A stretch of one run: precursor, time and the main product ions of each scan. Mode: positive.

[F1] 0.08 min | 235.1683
| m/z | Relative |
| --- | --- |
| 105.047 | 39 |
| 134.843 | 53 |
| 138.906 | 68 |
| 141.033 | 39 |
| 157.145 | 58 |
| 193.117 | 43 |
| 195.057 | 57 |
| 199.117 | 39 |
| 217.180 | 100 |
| 218.160 | 69 |

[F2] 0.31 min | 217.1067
| m/z | Relative |
| --- | --- |
| 111.019 | 22 |
| 154.991 | 100 |
| 156.989 | 19 |
| 157.901 | 7 |
| 158.898 | 11 |
| 173.104 | 67 |
| 176.079 | 22 |
| 194.982 | 14 |
| 199.063 | 63 |
| 206.014 | 6 |

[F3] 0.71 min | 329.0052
| m/z | Relative |
| --- | --- |
| 98.977 | 6 |
| 174.976 | 11 |
| 177.043 | 8 |
| 209.115 | 7 |
| 251.080 | 44 |
| 252.150 | 11 |
| 253.012 | 100 |
| 269.159 | 8 |
| 311.236 | 13 |
| 312.280 | 9 |

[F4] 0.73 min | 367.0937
| m/z | Relative |
| --- | --- |
| 149.196 | 11 |
| 227.158 | 13 |
| 230.215 | 11 |
| 247.098 | 7 |
| 305.324 | 9 |
| 309.077 | 100 |
| 323.076 | 9 |
| 325.380 | 6 |
| 326.235 | 10 |
| 340.228 | 12 |

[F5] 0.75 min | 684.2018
| m/z | Relative |
| --- | --- |
| 341.116 | 12 |
| 355.233 | 24 |
| 359.050 | 12 |
| 429.153 | 100 |
| 445.046 | 6 |
| 485.438 | 4 |
| 599.181 | 5 |
| 638.599 | 5 |
| 650.502 | 4 |
| 666.883 | 5 |

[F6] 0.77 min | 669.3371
| m/z | Relative |
| --- | --- |
| 167.133 | 17 |
| 295.337 | 100 |
| 325.262 | 11 |
| 487.022 | 15 |
| 515.011 | 14 |
| 571.565 | 20 |
| 611.530 | 13 |
| 639.526 | 22 |
| 650.628 | 16 |
| 652.180 | 49 |

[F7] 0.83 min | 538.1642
| m/z | Relative |
| --- | --- |
| 281.202 | 6 |
| 282.184 | 6 |
| 283.153 | 6 |
| 301.249 | 13 |
| 449.337 | 7 |
| 505.223 | 42 |
| 519.357 | 5 |
| 520.154 | 10 |
| 521.125 | 100 |
| 527.320 | 12 |

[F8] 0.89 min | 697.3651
| m/z | Relative |
| --- | --- |
| 323.373 | 10 |
| 451.202 | 12 |
| 455.937 | 100 |
| 502.369 | 12 |
| 533.947 | 14 |
| 591.121 | 13 |
| 637.108 | 25 |
| 639.126 | 9 |
| 679.183 | 47 |
| 680.439 | 69 |

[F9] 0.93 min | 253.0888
| m/z | Relative |
| --- | --- |
| 129.024 | 15 |
| 137.058 | 10 |
| 145.144 | 13 |
| 177.084 | 28 |
| 193.080 | 30 |
| 195.039 | 16 |
| 197.088 | 13 |
| 217.184 | 9 |
| 235.211 | 100 |
| 236.072 | 12 |

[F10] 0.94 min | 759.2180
| m/z | Relative |
| --- | --- |
| 281.033 | 64 |
| 299.100 | 28 |
| 300.060 | 26 |
| 359.047 | 22 |
| 429.406 | 73 |
| 430.325 | 27 |
| 489.198 | 23 |
| 503.036 | 100 |
| 504.082 | 90 |
| 605.755 | 31 |

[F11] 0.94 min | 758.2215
| m/z | Relative |
| --- | --- |
| 253.229 | 15 |
| 268.999 | 16 |
| 281.017 | 100 |
| 298.961 | 16 |
| 341.152 | 23 |
| 354.988 | 31 |
| 415.287 | 14 |
| 429.183 | 100 |
| 503.319 | 87 |
| 749.419 | 15 |

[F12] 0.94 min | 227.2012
| m/z | Relative |
| --- | --- |
| 113.064 | 10 |
| 144.951 | 13 |
| 167.128 | 11 |
| 169.012 | 12 |
| 183.994 | 16 |
| 191.170 | 36 |
| 195.169 | 9 |
| 198.886 | 9 |
| 209.146 | 100 |
| 210.109 | 12 |

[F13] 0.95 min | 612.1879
| m/z | Relative |
| --- | --- |
| 221.025 | 24 |
| 355.128 | 67 |
| 356.158 | 44 |
| 357.120 | 100 |
| 371.058 | 14 |
| 526.766 | 15 |
| 554.389 | 28 |
| 555.522 | 14 |
| 594.033 | 22 |
| 595.385 | 38 |

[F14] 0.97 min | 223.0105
| m/z | Relative |
| --- | --- |
| 123.139 | 11 |
| 127.132 | 22 |
| 165.030 | 61 |
| 179.110 | 49 |
| 181.118 | 15 |
| 195.110 | 10 |
| 196.963 | 19 |
| 205.109 | 100 |
| 207.108 | 21 |
| 210.002 | 18 |

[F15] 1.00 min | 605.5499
| m/z | Relative |
| --- | --- |
| 265.241 | 97 |
| 516.357 | 46 |
| 519.496 | 92 |
| 542.931 | 41 |
| 545.128 | 100 |
| 552.514 | 97 |
| 561.315 | 61 |
| 587.087 | 60 |
| 587.781 | 75 |
| 595.022 | 37 |

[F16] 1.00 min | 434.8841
| m/z | Relative |
| --- | --- |
| 98.943 | 11 |
| 243.922 | 10 |
| 301.263 | 12 |
| 320.956 | 46 |
| 322.969 | 100 |
| 324.939 | 41 |
| 349.984 | 15 |
| 351.059 | 16 |
| 379.253 | 11 |
| 417.096 | 69 |

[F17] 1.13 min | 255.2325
| m/z | Relative |
| --- | --- |
| 127.151 | 9 |
| 149.024 | 13 |
| 179.942 | 6 |
| 195.138 | 24 |
| 199.129 | 13 |
| 213.087 | 18 |
| 215.016 | 9 |
| 219.261 | 24 |
| 237.124 | 100 |
| 238.281 | 8 |

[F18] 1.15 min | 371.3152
| m/z | Relative |
| --- | --- |
| 111.025 | 8 |
| 129.013 | 23 |
| 146.918 | 14 |
| 241.157 | 17 |
| 259.254 | 100 |
| 268.178 | 20 |
| 286.942 | 8 |
| 353.276 | 13 |
| 354.403 | 16 |
| 355.189 | 42 |

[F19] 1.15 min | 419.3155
| m/z | Relative |
| --- | --- |
| 127.058 | 87 |
| 275.115 | 100 |
| 293.180 | 27 |
| 358.838 | 25 |
| 359.774 | 21 |
| 373.380 | 22 |
| 375.143 | 34 |
| 393.923 | 31 |
| 400.835 | 59 |
| 402.321 | 40 |

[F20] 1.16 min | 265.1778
| m/z | Relative |
| --- | --- |
| 96.088 | 6 |
| 125.125 | 8 |
| 135.120 | 13 |
| 172.996 | 6 |
| 205.250 | 7 |
| 206.116 | 100 |
| 207.054 | 20 |
| 207.768 | 6 |
| 229.243 | 7 |
| 247.276 | 88 |

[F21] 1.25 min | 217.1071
| m/z | Relative |
| --- | --- |
| 129.145 | 8 |
| 143.076 | 8 |
| 154.994 | 73 |
| 156.981 | 10 |
| 161.121 | 6 |
| 173.007 | 100 |
| 176.038 | 6 |
| 199.062 | 78 |
| 199.904 | 5 |

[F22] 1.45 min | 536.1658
| m/z | Relative |
| --- | --- |
| 147.065 | 11 |
| 149.045 | 50 |
| 167.055 | 12 |
| 221.084 | 20 |
| 281.051 | 100 |
| 299.062 | 63 |
| 326.967 | 10 |
| 341.021 | 10 |
| 359.029 | 15 |
| 415.036 | 47 |

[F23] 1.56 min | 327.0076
| m/z | Relative |
| --- | --- |
| 168.047 | 5 |
| 175.066 | 9 |
| 183.033 | 5 |
| 251.040 | 100 |
| 267.136 | 6 |

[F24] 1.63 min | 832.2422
| m/z | Relative |
| --- | --- |
| 281.050 | 17 |
| 299.077 | 17 |
| 309.217 | 15 |
| 355.129 | 100 |
| 429.040 | 31 |
| 492.345 | 19 |
| 633.538 | 15 |
| 671.358 | 12 |
| 745.798 | 23 |
| 814.400 | 15 |

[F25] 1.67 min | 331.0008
| m/z | Relative |
| --- | --- |
| 109.047 | 6 |
| 177.196 | 7 |
| 253.107 | 100 |
| 255.059 | 38 |
| 261.160 | 10 |
| 273.320 | 8 |
| 274.169 | 6 |
| 287.037 | 14 |
| 290.115 | 9 |
| 314.272 | 6 |

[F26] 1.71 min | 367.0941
| m/z | Relative |
| --- | --- |
| 175.216 | 26 |
| 181.072 | 15 |
| 213.159 | 13 |
| 223.197 | 13 |
| 282.003 | 13 |
| 309.091 | 100 |
| 309.866 | 22 |
| 323.097 | 15 |
| 340.200 | 37 |
| 349.098 | 88 |

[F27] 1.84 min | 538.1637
| m/z | Relative |
| --- | --- |
| 281.048 | 10 |
| 282.180 | 16 |
| 283.071 | 16 |
| 440.352 | 5 |
| 449.015 | 7 |
| 505.229 | 64 |
| 519.355 | 9 |
| 519.998 | 5 |
| 521.156 | 100 |

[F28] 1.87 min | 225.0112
| m/z | Relative |
| --- | --- |
| 127.109 | 8 |
| 128.078 | 9 |
| 137.050 | 10 |
| 139.098 | 12 |
| 179.097 | 6 |
| 183.168 | 11 |
| 189.193 | 24 |
| 197.097 | 10 |
| 202.212 | 7 |
| 207.260 | 100 |

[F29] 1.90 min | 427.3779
| m/z | Relative |
| --- | --- |
| 110.970 | 6 |
| 128.922 | 24 |
| 141.117 | 8 |
| 185.126 | 9 |
| 203.089 | 9 |
| 269.135 | 100 |
| 287.179 | 24 |
| 315.231 | 16 |
| 409.063 | 6 |
| 410.140 | 7 |

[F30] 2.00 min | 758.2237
| m/z | Relative |
| --- | --- |
| 281.030 | 49 |
| 341.238 | 15 |
| 355.129 | 38 |
| 415.023 | 12 |
| 429.275 | 56 |
| 503.252 | 100 |
| 699.097 | 16 |
| 700.304 | 19 |
| 726.978 | 23 |
| 735.637 | 18 |

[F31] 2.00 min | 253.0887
| m/z | Relative |
| --- | --- |
| 71.959 | 18 |
| 151.135 | 21 |
| 165.010 | 17 |
| 176.994 | 31 |
| 195.001 | 49 |
| 197.132 | 64 |
| 207.163 | 35 |
| 211.092 | 29 |
| 217.200 | 100 |
| 236.226 | 17 |

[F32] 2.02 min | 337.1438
| m/z | Relative |
| --- | --- |
| 109.019 | 18 |
| 123.147 | 17 |
| 169.104 | 24 |
| 217.082 | 10 |
| 271.150 | 12 |
| 273.124 | 11 |
| 279.111 | 100 |
| 280.128 | 30 |
| 293.917 | 33 |
| 319.091 | 28 |

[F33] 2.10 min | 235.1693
| m/z | Relative |
| --- | --- |
| 106.037 | 22 |
| 151.118 | 15 |
| 161.094 | 19 |
| 177.053 | 29 |
| 179.057 | 100 |
| 189.026 | 14 |
| 191.141 | 23 |
| 193.010 | 15 |
| 217.206 | 67 |
| 218.159 | 26 |

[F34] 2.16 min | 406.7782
| m/z | Relative |
| --- | --- |
| 202.951 | 15 |
| 305.191 | 20 |
| 323.079 | 12 |
| 335.325 | 13 |
| 344.415 | 14 |
| 347.000 | 17 |
| 349.095 | 21 |
| 362.666 | 26 |
| 365.060 | 30 |
| 389.269 | 100 |

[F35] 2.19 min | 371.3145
| m/z | Relative |
| --- | --- |
| 128.977 | 21 |
| 147.045 | 32 |
| 241.212 | 31 |
| 259.188 | 79 |
| 296.044 | 9 |
| 329.138 | 9 |
| 353.338 | 8 |
| 354.189 | 9 |
| 355.187 | 100 |
| 356.225 | 18 |

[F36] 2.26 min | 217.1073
| m/z | Relative |
| --- | --- |
| 110.942 | 8 |
| 129.005 | 10 |
| 155.044 | 100 |
| 157.196 | 19 |
| 171.131 | 11 |
| 173.075 | 69 |
| 176.079 | 9 |
| 199.064 | 71 |
| 200.023 | 9 |
| 217.103 | 8 |

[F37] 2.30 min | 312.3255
| m/z | Relative |
| --- | --- |
| 98.919 | 17 |
| 137.091 | 30 |
| 146.998 | 18 |
| 183.156 | 28 |
| 252.170 | 17 |
| 253.079 | 26 |
| 266.303 | 16 |
| 267.246 | 22 |
| 269.075 | 31 |
| 294.244 | 100 |

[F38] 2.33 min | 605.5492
| m/z | Relative |
| --- | --- |
| 163.188 | 55 |
| 247.163 | 45 |
| 267.211 | 77 |
| 283.243 | 52 |
| 479.463 | 50 |
| 531.700 | 45 |
| 532.754 | 54 |
| 546.226 | 100 |
| 570.833 | 45 |
| 587.280 | 60 |

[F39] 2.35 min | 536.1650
| m/z | Relative |
| --- | --- |
| 147.066 | 8 |
| 149.045 | 41 |
| 221.085 | 9 |
| 223.064 | 9 |
| 281.051 | 100 |
| 299.062 | 68 |
| 326.968 | 11 |
| 341.021 | 13 |
| 359.029 | 9 |
| 415.038 | 43 |

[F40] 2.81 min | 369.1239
| m/z | Relative |
| --- | --- |
| 116.071 | 8 |
| 160.043 | 28 |
| 161.046 | 19 |
| 162.038 | 100 |
| 217.064 | 9 |
| 218.068 | 9 |
| 219.059 | 39 |
| 222.038 | 15 |
| 236.052 | 8 |
| 337.103 | 28 |

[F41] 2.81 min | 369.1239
| m/z | Relative |
| --- | --- |
| 115.936 | 4 |
| 159.988 | 28 |
| 160.986 | 21 |
| 161.952 | 100 |
| 208.027 | 15 |
| 210.087 | 4 |
| 234.042 | 7 |
| 337.129 | 22 |

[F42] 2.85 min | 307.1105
| m/z | Relative |
| --- | --- |
| 135.959 | 6 |
| 149.022 | 9 |
| 172.072 | 7 |
| 188.958 | 100 |
| 190.096 | 11 |
| 203.156 | 5 |
| 251.058 | 92 |
| 261.052 | 16 |
| 279.263 | 6 |
| 289.106 | 61 |

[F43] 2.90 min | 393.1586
| m/z | Relative |
| --- | --- |
| 154.942 | 10 |
| 330.288 | 16 |
| 337.101 | 50 |
| 348.323 | 23 |
| 349.418 | 14 |
| 351.281 | 8 |
| 357.365 | 8 |
| 375.359 | 100 |
| 376.263 | 32 |
| 385.440 | 8 |

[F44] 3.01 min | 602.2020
| m/z | Relative |
| --- | --- |
| 135.963 | 12 |
| 268.024 | 100 |
| 385.292 | 10 |
| 521.411 | 9 |
| 539.406 | 12 |
| 557.362 | 18 |
| 566.590 | 10 |
| 567.392 | 54 |
| 584.534 | 35 |
| 585.362 | 82 |

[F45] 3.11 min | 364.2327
| m/z | Relative |
| --- | --- |
| 112.988 | 11 |
| 114.970 | 17 |
| 122.963 | 17 |
| 169.011 | 17 |
| 183.075 | 13 |
| 251.189 | 12 |
| 290.233 | 17 |
| 301.153 | 100 |
| 308.128 | 27 |
| 346.241 | 62 |

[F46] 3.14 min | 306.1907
| m/z | Relative |
| --- | --- |
| 95.958 | 12 |
| 142.047 | 14 |
| 145.113 | 12 |
| 157.086 | 20 |
| 161.049 | 9 |
| 169.086 | 16 |
| 174.039 | 100 |
| 189.070 | 20 |
| 197.026 | 10 |
| 207.102 | 13 |

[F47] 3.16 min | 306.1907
| m/z | Relative |
| --- | --- |
| 168.947 | 54 |
| 185.074 | 21 |
| 187.106 | 31 |
| 232.158 | 52 |
| 243.145 | 23 |
| 250.993 | 100 |
| 261.012 | 47 |
| 274.173 | 17 |
| 288.097 | 66 |
| 289.122 | 47 |

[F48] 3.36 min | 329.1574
| m/z | Relative |
| --- | --- |
| 98.984 | 30 |
| 123.042 | 57 |
| 137.057 | 42 |
| 176.066 | 16 |
| 181.084 | 63 |
| 183.063 | 39 |
| 195.099 | 22 |
| 197.078 | 50 |
| 255.120 | 100 |
| 329.157 | 68 |

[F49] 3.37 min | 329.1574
| m/z | Relative |
| --- | --- |
| 122.994 | 16 |
| 137.012 | 28 |
| 181.098 | 24 |
| 183.146 | 23 |
| 195.079 | 24 |
| 197.070 | 17 |
| 239.117 | 7 |
| 251.016 | 14 |
| 253.008 | 18 |
| 255.154 | 100 |

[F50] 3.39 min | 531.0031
| m/z | Relative |
| --- | --- |
| 381.202 | 26 |
| 443.253 | 19 |
| 446.061 | 32 |
| 457.101 | 27 |
| 469.088 | 40 |
| 487.279 | 49 |
| 505.103 | 21 |
| 513.299 | 100 |
| 514.184 | 51 |
| 523.030 | 25 |

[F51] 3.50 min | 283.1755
| m/z | Relative |
| --- | --- |
| 98.055 | 9 |
| 98.104 | 9 |
| 133.086 | 100 |
| 136.062 | 16 |
| 153.899 | 11 |
| 164.930 | 17 |
| 177.112 | 13 |
| 248.246 | 16 |
| 266.254 | 12 |
| 283.180 | 10 |

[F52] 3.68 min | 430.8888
| m/z | Relative |
| --- | --- |
| 208.995 | 10 |
| 318.964 | 37 |
| 320.933 | 100 |
| 327.298 | 5 |
| 342.042 | 4 |
| 343.145 | 8 |
| 413.223 | 10 |
| 414.299 | 8 |

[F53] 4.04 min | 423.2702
| m/z | Relative |
| --- | --- |
| 275.299 | 36 |
| 342.322 | 42 |
| 347.176 | 48 |
| 365.260 | 66 |
| 370.180 | 36 |
| 394.306 | 32 |
| 396.698 | 42 |
| 405.236 | 100 |
| 406.425 | 51 |
| 415.460 | 91 |

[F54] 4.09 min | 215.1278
| m/z | Relative |
| --- | --- |
| 74.016 | 37 |
| 95.096 | 11 |
| 97.104 | 100 |
| 99.064 | 12 |
| 123.036 | 51 |
| 138.096 | 11 |
| 155.042 | 23 |
| 156.160 | 18 |
| 181.184 | 29 |
| 197.120 | 11 |

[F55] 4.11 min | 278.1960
| m/z | Relative |
| --- | --- |
| 128.999 | 23 |
| 137.012 | 8 |
| 148.830 | 6 |
| 181.117 | 17 |
| 215.067 | 100 |
| 217.227 | 7 |
| 221.103 | 6 |
| 243.085 | 7 |
| 260.233 | 8 |
| 261.089 | 16 |

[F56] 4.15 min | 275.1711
| m/z | Relative |
| --- | --- |
| 59.032 | 89 |
| 144.043 | 15 |
| 169.037 | 15 |
| 217.113 | 14 |
| 229.194 | 35 |
| 233.233 | 20 |
| 240.181 | 26 |
| 247.174 | 19 |
| 257.183 | 70 |
| 258.223 | 100 |

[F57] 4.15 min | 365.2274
| m/z | Relative |
| --- | --- |
| 91.009 | 59 |
| 105.002 | 69 |
| 118.145 | 60 |
| 219.910 | 72 |
| 303.985 | 72 |
| 307.154 | 100 |
| 344.188 | 61 |

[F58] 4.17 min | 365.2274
| m/z | Relative |
| --- | --- |
| 169.191 | 31 |
| 187.183 | 27 |
| 226.854 | 28 |
| 233.149 | 28 |
| 249.129 | 33 |
| 251.127 | 34 |
| 302.211 | 96 |
| 305.190 | 45 |
| 333.198 | 44 |
| 347.308 | 100 |

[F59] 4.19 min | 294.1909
| m/z | Relative |
| --- | --- |
| 101.013 | 42 |
| 123.036 | 43 |
| 180.968 | 36 |
| 220.063 | 32 |
| 231.129 | 75 |
| 236.138 | 62 |
| 237.037 | 16 |
| 249.192 | 15 |
| 276.137 | 100 |
| 277.158 | 40 |

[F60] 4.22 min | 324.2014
| m/z | Relative |
| --- | --- |
| 91.940 | 47 |
| 128.907 | 40 |
| 153.900 | 53 |
| 173.799 | 42 |
| 201.779 | 52 |
| 267.122 | 100 |

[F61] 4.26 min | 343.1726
| m/z | Relative |
| --- | --- |
| 122.962 | 19 |
| 136.996 | 12 |
| 181.054 | 19 |
| 183.105 | 14 |
| 195.089 | 25 |
| 197.019 | 16 |
| 211.072 | 28 |
| 253.009 | 12 |
| 255.142 | 100 |
| 269.135 | 36 |

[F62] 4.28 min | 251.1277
| m/z | Relative |
| --- | --- |
| 123.080 | 11 |
| 149.060 | 42 |
| 150.055 | 4 |
| 167.107 | 5 |
| 193.084 | 12 |
| 205.122 | 69 |
| 209.117 | 5 |
| 233.117 | 100 |
| 251.126 | 67 |

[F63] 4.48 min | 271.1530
| m/z | Relative |
| --- | --- |
| 123.041 | 3 |
| 138.065 | 2 |
| 139.073 | 7 |
| 155.068 | 2 |
| 170.045 | 10 |
| 183.063 | 4 |
| 197.115 | 15 |
| 215.046 | 3 |
| 239.102 | 7 |
| 271.151 | 100 |

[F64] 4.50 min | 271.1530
| m/z | Relative |
| --- | --- |
| 96.977 | 19 |
| 101.053 | 21 |
| 113.012 | 46 |
| 122.998 | 29 |
| 139.027 | 89 |
| 171.029 | 20 |
| 197.016 | 100 |
| 211.099 | 32 |
| 239.069 | 32 |
| 253.195 | 77 |

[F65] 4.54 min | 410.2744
| m/z | Relative |
| --- | --- |
| 97.117 | 23 |
| 122.998 | 44 |
| 141.143 | 33 |
| 195.097 | 23 |
| 295.195 | 18 |
| 329.197 | 75 |
| 347.264 | 25 |
| 365.260 | 38 |
| 392.347 | 100 |
| 393.383 | 24 |

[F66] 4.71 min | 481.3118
| m/z | Relative |
| --- | --- |
| 156.968 | 35 |
| 353.274 | 21 |
| 368.650 | 14 |
| 369.313 | 45 |
| 387.255 | 40 |
| 405.182 | 100 |
| 421.492 | 21 |
| 423.393 | 46 |
| 437.353 | 16 |
| 463.411 | 30 |

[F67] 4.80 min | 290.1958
| m/z | Relative |
| --- | --- |
| 106.975 | 30 |
| 113.060 | 32 |
| 127.076 | 41 |
| 128.953 | 100 |
| 250.952 | 26 |

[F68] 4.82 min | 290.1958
| m/z | Relative |
| --- | --- |
| 127.127 | 62 |
| 171.104 | 43 |
| 185.133 | 25 |
| 191.054 | 15 |
| 215.090 | 17 |
| 216.275 | 47 |
| 227.147 | 86 |
| 255.126 | 25 |
| 272.269 | 66 |
| 273.142 | 100 |

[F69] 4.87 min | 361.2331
| m/z | Relative |
| --- | --- |
| 123.121 | 20 |
| 127.027 | 27 |
| 251.125 | 21 |
| 252.167 | 34 |
| 253.124 | 27 |
| 269.240 | 48 |
| 287.169 | 48 |
| 316.098 | 27 |
| 329.401 | 21 |
| 343.279 | 100 |

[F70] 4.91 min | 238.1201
| m/z | Relative |
| --- | --- |
| 156.111 | 100 |
| 180.092 | 28 |
| 220.197 | 14 |

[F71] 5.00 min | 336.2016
| m/z | Relative |
| --- | --- |
| 101.031 | 19 |
| 113.069 | 30 |
| 157.038 | 15 |
| 222.180 | 19 |
| 245.091 | 21 |
| 262.189 | 22 |
| 273.305 | 61 |
| 301.235 | 41 |
| 318.231 | 100 |
| 319.022 | 31 |

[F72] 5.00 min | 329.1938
| m/z | Relative |
| --- | --- |
| 98.984 | 55 |
| 118.972 | 6 |
| 139.073 | 15 |
| 174.992 | 6 |
| 181.084 | 6 |
| 183.063 | 14 |
| 197.115 | 48 |
| 255.156 | 42 |
| 269.173 | 9 |
| 329.194 | 100 |

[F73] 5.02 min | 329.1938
| m/z | Relative |
| --- | --- |
| 139.023 | 16 |
| 183.099 | 15 |
| 195.066 | 12 |
| 197.064 | 91 |
| 251.083 | 55 |
| 253.024 | 100 |
| 255.254 | 67 |
| 269.251 | 40 |
| 311.256 | 29 |
| 312.278 | 12 |

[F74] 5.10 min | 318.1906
| m/z | Relative |
| --- | --- |
| 99.067 | 17 |
| 113.011 | 19 |
| 157.031 | 31 |
| 227.153 | 19 |
| 243.145 | 17 |
| 255.196 | 18 |
| 273.215 | 35 |
| 283.177 | 16 |
| 300.188 | 20 |
| 301.179 | 100 |

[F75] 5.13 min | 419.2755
| m/z | Relative |
| --- | --- |
| 127.032 | 33 |
| 255.196 | 28 |
| 271.258 | 25 |
| 275.141 | 59 |
| 293.210 | 27 |
| 320.214 | 30 |
| 345.237 | 31 |
| 374.402 | 100 |
| 401.106 | 35 |
| 402.108 | 34 |

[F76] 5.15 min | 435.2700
| m/z | Relative |
| --- | --- |
| 322.985 | 71 |
| 333.317 | 24 |
| 372.384 | 29 |
| 375.243 | 19 |
| 390.375 | 46 |
| 391.229 | 21 |
| 417.375 | 100 |
| 418.266 | 20 |
| 427.147 | 52 |
| 429.742 | 20 |

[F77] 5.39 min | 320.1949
| m/z | Relative |
| --- | --- |
| 97.122 | 28 |
| 99.082 | 29 |
| 115.025 | 24 |
| 143.035 | 24 |
| 157.058 | 21 |
| 237.196 | 39 |
| 246.088 | 20 |
| 285.164 | 23 |
| 302.118 | 55 |
| 303.175 | 100 |

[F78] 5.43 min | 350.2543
| m/z | Relative |
| --- | --- |
| 99.078 | 20 |
| 179.130 | 17 |
| 193.239 | 21 |
| 236.110 | 17 |
| 237.120 | 20 |
| 266.246 | 23 |
| 292.225 | 100 |
| 293.130 | 36 |
| 305.332 | 20 |
| 333.313 | 34 |

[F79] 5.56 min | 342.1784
| m/z | Relative |
| --- | --- |
| 92.000 | 21 |
| 171.104 | 19 |
| 221.266 | 21 |
| 236.075 | 21 |
| 279.260 | 21 |
| 281.287 | 21 |
| 297.179 | 100 |
| 310.283 | 25 |
| 324.262 | 87 |
| 325.271 | 82 |

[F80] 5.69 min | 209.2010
| m/z | Relative |
| --- | --- |
| 109.124 | 6 |
| 123.028 | 45 |
| 135.095 | 10 |
| 148.989 | 37 |
| 151.026 | 13 |
| 163.119 | 12 |
| 167.065 | 10 |
| 173.115 | 7 |
| 181.140 | 8 |
| 191.060 | 100 |

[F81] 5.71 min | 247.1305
| m/z | Relative |
| --- | --- |
| 124.045 | 39 |
| 149.086 | 34 |
| 187.154 | 28 |
| 201.162 | 37 |
| 205.245 | 23 |
| 211.186 | 21 |
| 217.051 | 23 |
| 219.175 | 66 |
| 229.137 | 100 |
| 230.082 | 24 |

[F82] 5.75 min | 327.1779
| m/z | Relative |
| --- | --- |
| 123.053 | 18 |
| 137.027 | 14 |
| 177.044 | 40 |
| 195.075 | 41 |
| 235.095 | 16 |
| 239.077 | 17 |
| 251.052 | 100 |
| 253.213 | 52 |
| 267.257 | 30 |
| 309.214 | 43 |

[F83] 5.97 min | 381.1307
| m/z | Relative |
| --- | --- |
| 253.313 | 3 |
| 293.305 | 3 |
| 304.320 | 4 |
| 321.298 | 3 |
| 323.228 | 3 |
| 335.274 | 15 |
| 336.216 | 23 |
| 345.348 | 2 |
| 363.284 | 16 |
| 381.136 | 100 |

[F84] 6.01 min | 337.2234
| m/z | Relative |
| --- | --- |
| 137.109 | 12 |
| 151.141 | 13 |
| 221.155 | 10 |
| 263.205 | 15 |
| 277.230 | 25 |
| 279.104 | 23 |
| 292.248 | 18 |
| 293.361 | 9 |
| 319.230 | 44 |
| 320.210 | 100 |

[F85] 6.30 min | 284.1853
| m/z | Relative |
| --- | --- |
| 117.975 | 30 |
| 164.921 | 81 |
| 197.151 | 31 |
| 222.969 | 70 |
| 238.189 | 36 |
| 240.179 | 100 |
| 248.174 | 41 |
| 259.953 | 29 |

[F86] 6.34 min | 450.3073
| m/z | Relative |
| --- | --- |
| 292.294 | 13 |
| 345.371 | 13 |
| 363.423 | 12 |
| 387.277 | 14 |
| 392.399 | 100 |
| 393.258 | 31 |
| 394.281 | 81 |
| 432.301 | 47 |
| 433.275 | 27 |
| 438.657 | 12 |

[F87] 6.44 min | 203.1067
| m/z | Relative |
| --- | --- |
| 105.036 | 21 |
| 109.033 | 19 |
| 145.052 | 15 |
| 147.154 | 22 |
| 155.124 | 83 |
| 157.097 | 17 |
| 170.033 | 27 |
| 175.147 | 66 |
| 185.167 | 100 |
| 186.217 | 25 |

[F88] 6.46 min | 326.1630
| m/z | Relative |
| --- | --- |
| 155.027 | 17 |
| 219.089 | 100 |
| 243.085 | 52 |
| 251.035 | 76 |
| 268.270 | 24 |
| 281.258 | 36 |
| 291.231 | 66 |
| 298.258 | 31 |
| 308.182 | 59 |
| 309.229 | 95 |

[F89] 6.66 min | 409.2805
| m/z | Relative |
| --- | --- |
| 292.254 | 35 |
| 293.202 | 100 |
| 333.358 | 24 |
| 349.240 | 6 |
| 351.259 | 5 |
| 361.233 | 15 |
| 362.297 | 4 |
| 364.370 | 7 |
| 391.306 | 17 |
| 392.297 | 32 |

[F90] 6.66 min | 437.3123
| m/z | Relative |
| --- | --- |
| 98.984 | 5 |
| 292.202 | 100 |
| 374.233 | 9 |
| 392.254 | 19 |

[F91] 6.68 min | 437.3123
| m/z | Relative |
| --- | --- |
| 292.274 | 14 |
| 374.292 | 6 |
| 377.263 | 8 |
| 379.210 | 6 |
| 391.312 | 15 |
| 392.273 | 100 |
| 393.286 | 5 |
| 399.225 | 5 |
| 419.298 | 22 |
| 420.313 | 8 |

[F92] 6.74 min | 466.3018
| m/z | Relative |
| --- | --- |
| 338.143 | 7 |
| 403.419 | 13 |
| 406.254 | 13 |
| 408.370 | 27 |
| 419.358 | 26 |
| 421.269 | 13 |
| 423.320 | 8 |
| 431.146 | 7 |
| 448.357 | 100 |
| 449.326 | 14 |

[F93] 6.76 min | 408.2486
| m/z | Relative |
| --- | --- |
| 292.225 | 100 |
| 332.263 | 27 |
| 360.332 | 12 |
| 361.406 | 6 |
| 363.366 | 4 |
| 390.299 | 4 |
| 391.329 | 11 |

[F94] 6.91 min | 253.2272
| m/z | Relative |
| --- | --- |
| 123.052 | 11 |
| 149.104 | 18 |
| 175.069 | 10 |
| 193.146 | 11 |
| 195.122 | 16 |
| 197.111 | 18 |
| 217.140 | 32 |
| 219.190 | 21 |
| 225.122 | 9 |
| 235.140 | 100 |

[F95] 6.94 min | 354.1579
| m/z | Relative |
| --- | --- |
| 103.048 | 100 |
| 175.132 | 60 |
| 269.219 | 11 |
| 271.119 | 11 |
| 280.252 | 35 |
| 281.251 | 13 |
| 294.241 | 49 |
| 308.302 | 18 |
| 313.241 | 11 |
| 336.307 | 54 |

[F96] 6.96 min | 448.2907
| m/z | Relative |
| --- | --- |
| 290.191 | 12 |
| 307.184 | 21 |
| 363.152 | 16 |
| 384.405 | 9 |
| 390.100 | 12 |
| 403.345 | 20 |
| 413.229 | 11 |
| 430.200 | 28 |
| 431.285 | 100 |
| 432.151 | 24 |

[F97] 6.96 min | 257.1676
| m/z | Relative |
| --- | --- |
| 93.011 | 1 |
| 175.090 | 6 |
| 183.121 | 1 |
| 197.114 | 1 |
| 215.082 | 5 |
| 215.143 | 1 |
| 257.168 | 100 |

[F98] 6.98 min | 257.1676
| m/z | Relative |
| --- | --- |
| 135.104 | 22 |
| 139.159 | 13 |
| 183.025 | 23 |
| 197.109 | 84 |
| 199.197 | 11 |
| 215.096 | 20 |
| 221.118 | 21 |
| 229.273 | 25 |
| 239.254 | 100 |
| 240.283 | 16 |

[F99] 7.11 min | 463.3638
| m/z | Relative |
| --- | --- |
| 376.259 | 100 |

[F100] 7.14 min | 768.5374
| m/z | Relative |
| --- | --- |
| 264.183 | 33 |
| 444.399 | 33 |
| 460.894 | 36 |
| 463.213 | 37 |
| 465.232 | 100 |
| 485.199 | 45 |
| 547.640 | 33 |
| 670.471 | 74 |
| 680.102 | 35 |
| 689.362 | 37 |

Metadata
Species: Homo sapiens
MS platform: LTQ Orbitrap Velos
Sample: time: 0 hours; material: Calu-3 2B4 cells; treatment: MERS-CoV delta4b mutant infection; method: lipidomics, positive mode
Study: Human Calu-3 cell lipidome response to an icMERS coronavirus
